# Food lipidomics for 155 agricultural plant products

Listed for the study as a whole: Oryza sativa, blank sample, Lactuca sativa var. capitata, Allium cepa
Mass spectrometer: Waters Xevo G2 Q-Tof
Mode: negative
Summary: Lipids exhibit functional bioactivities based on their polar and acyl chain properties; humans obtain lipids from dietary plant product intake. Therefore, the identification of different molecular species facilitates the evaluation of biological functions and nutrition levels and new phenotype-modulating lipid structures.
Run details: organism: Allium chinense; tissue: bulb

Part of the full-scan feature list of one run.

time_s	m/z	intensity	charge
670	673.477	3.4e2	-
671	157.928	3.1e2	-
671	107.022	1.9e2	-
671	124.052	2.4e2	-
671	204.938	1.9e2	-
671	195.809	5.9e2	-
671	257.825	1.8e2	-
672	320.721	5.7e2	-
672	221.843	5.4e2	-
672	144.884	4.4e2	-
672	263.890	4.1e2	-
672	119.947	3.2e2	-
672	159.976	2.0e2	-
672	123.053	2.0e2	-
672	182.836	2.0e2	-
672	199.805	4.2e2	-
673	197.810	6.2e2	-
673	299.861	3.4e2	-
673	673.484	3.6e2	-
673	133.014	2.3e2	-
673	324.717	2.0e2	-
674	219.849	3.7e2	-
674	320.711	6.1e2	-
674	146.964	5.4e2	-
674	142.882	5.2e2	-
674	144.880	4.1e2	-
674	219.844	3.0e2	-
675	695.468	4.5e2	-
675	263.883	2.1e2	-
675	159.978	3.8e2	-
675	146.968	3.6e2	-
675	106.039	1.9e2	-
675	199.805	2.5e2	-
676	255.822	2.8e2	-
676	136.048	2.0e2	-
676	485.280	2.6e2	-
676	492.100	2.3e2	-
676	300.197	2.2e2	-
677	673.496	2.9e2	-
677	180.864	2.1e2	-
677	160.887	2.4e2	-
677	671.468	5.5e2	-
677	696.475	2.0e2	-
677	137.035	1.8e2	-
678	697.487	3.2e2	-
678	200.859	2.5e2	-
678	182.835	2.4e2	-
678	123.059	2.3e2	-
678	133.012	3.7e2	-
678	187.943	2.5e2	-
678	243.901	4.6e2	-
678	146.964	3.2e2	-
679	139.006	2.9e2	-
679	299.205	6.4e2	-
679	695.478	3.4e2	-
679	134.894	2.4e2	-
679	136.893	2.2e2	-
679	156.894	2.3e2	-
679	142.880	6.2e2	-
679	320.715	4.8e2	-
679	318.716	2.7e2	-
680	195.813	5.5e2	-
680	162.890	2.1e2	-
680	187.945	5.4e2	-
680	286.759	2.0e2	-
680	257.816	3.0e2	-
680	299.871	2.7e2	-
681	134.036	1.9e2	-
681	148.053	1.8e2	-
681	106.041	6.3e2	-
681	320.719	6.1e2	-
682	221.846	5.1e2	-
682	139.003	2.3e2	-
682	324.720	2.4e2	-
682	146.878	1.8e2	-
682	139.007	2.8e2	-
682	182.842	2.5e2	-
683	174.859	2.2e2	-
683	191.861	1.8e2	-
683	119.945	3.8e2	-
683	134.896	1.8e2	-
684	322.715	5.8e2	-
684	219.844	5.3e2	-
684	133.017	2.4e2	-
684	485.287	1.8e2	-
684	159.976	1.8e2	-
684	695.469	5.7e2	-
684	142.884	2.8e2	-
684	101.934	1.9e2	-
684	671.469	6.6e2	-
684	144.881	5.4e2	-
684	697.478	2.0e2	-
685	255.825	3.5e2	-
685	137.012	1.8e2	-
685	299.865	4.0e2	-
686	673.484	2.2e2	-
686	672.457	2.2e2	-
687	324.708	3.4e2	-
687	159.980	2.3e2	-
687	197.808	6.8e2	-
687	146.966	4.4e2	-
687	243.951	3.4e2	-
688	134.037	2.2e2	-
688	671.460	5.8e2	-
688	257.823	3.2e2	-
688	182.835	2.4e2	-
688	231.932	2.8e2	-
688	134.032	5.5e2	-
688	157.932	2.5e2	-
689	695.467	6.6e2	1
689	673.492	3.5e2	-
689	199.804	3.5e2	-
689	494.113	2.3e2	-
689	123.060	2.0e2	-
689	399.925	2.2e2	-
689	320.715	4.9e2	-
689	697.483	3.1e2	-
689	199.807	2.9e2	-
689	106.040	2.0e2	-
689	159.974	2.0e2	-
690	673.470	2.4e2	-
690	485.282	2.2e2	-
690	492.115	2.4e2	-
691	288.756	3.3e2	-
692	286.755	3.3e2	-
692	107.027	3.2e2	-
692	127.051	2.9e2	-
692	162.842	3.0e2	-
692	758.459	2.1e2	-
693	696.464	2.9e2	-
693	240.871	1.8e2	-
693	299.202	6.9e2	-
693	124.046	2.6e2	-
694	261.891	2.8e2	-
694	199.809	1.9e2	-
694	320.715	5.8e2	-
694	109.039	5.5e2	-
694	148.047	5.1e2	-
694	697.487	4.3e2	-
694	324.718	2.8e2	-
694	318.721	2.7e2	-
695	144.883	5.0e2	-
695	121.042	3.9e2	-
695	243.949	3.4e2	-
695	428.636	2.4e2	-
695	199.805	4.2e2	-
695	319.229	3.2e2	-
696	699.510	3.2e2	-
696	124.053	3.0e2	-
696	159.888	2.7e2	-
696	696.482	2.1e2	-
696	221.841	5.5e2	-
696	146.966	4.4e2	-
696	119.947	3.2e2	-
696	187.942	2.9e2	-
697	219.845	4.1e2	-
697	492.118	2.2e2	-
698	139.006	6.9e2	-
698	199.810	2.5e2	-
698	159.894	2.0e2	-
698	137.024	2.9e2	-
698	101.934	2.6e2	-
699	697.481	2.3e2	-
699	144.883	3.8e2	-
699	142.887	3.7e2	-
699	671.466	5.9e2	-
699	320.718	3.6e2	-
699	673.493	3.4e2	-
699	182.837	2.1e2	-
700	123.054	2.0e2	-
700	257.822	2.8e2	-
700	134.894	2.8e2	-
700	113.000	2.2e2	-
701	243.893	1.9e2	-
701	144.878	6.3e2	-
701	672.475	3.9e2	-
701	121.042	2.1e2	-
702	322.720	6.4e2	-
702	324.709	2.6e2	-
702	231.931	2.3e2	-
702	142.883	4.2e2	-
702	492.107	2.7e2	-
703	124.046	2.0e2	-
703	243.957	1.8e2	-
703	136.050	2.4e2	-
704	672.462	2.6e2	-
704	146.877	3.0e2	-
704	142.881	4.8e2	-
705	231.940	2.0e2	-
705	699.512	2.9e2	-
705	697.490	2.2e2	-
706	162.887	1.8e2	-
706	182.836	3.7e2	-
706	127.049	3.1e2	-
706	219.845	6.6e2	-
707	144.883	4.7e2	-
707	695.470	4.6e2	-
707	187.939	2.2e2	-
707	494.111	2.1e2	-
707	139.012	2.8e2	-
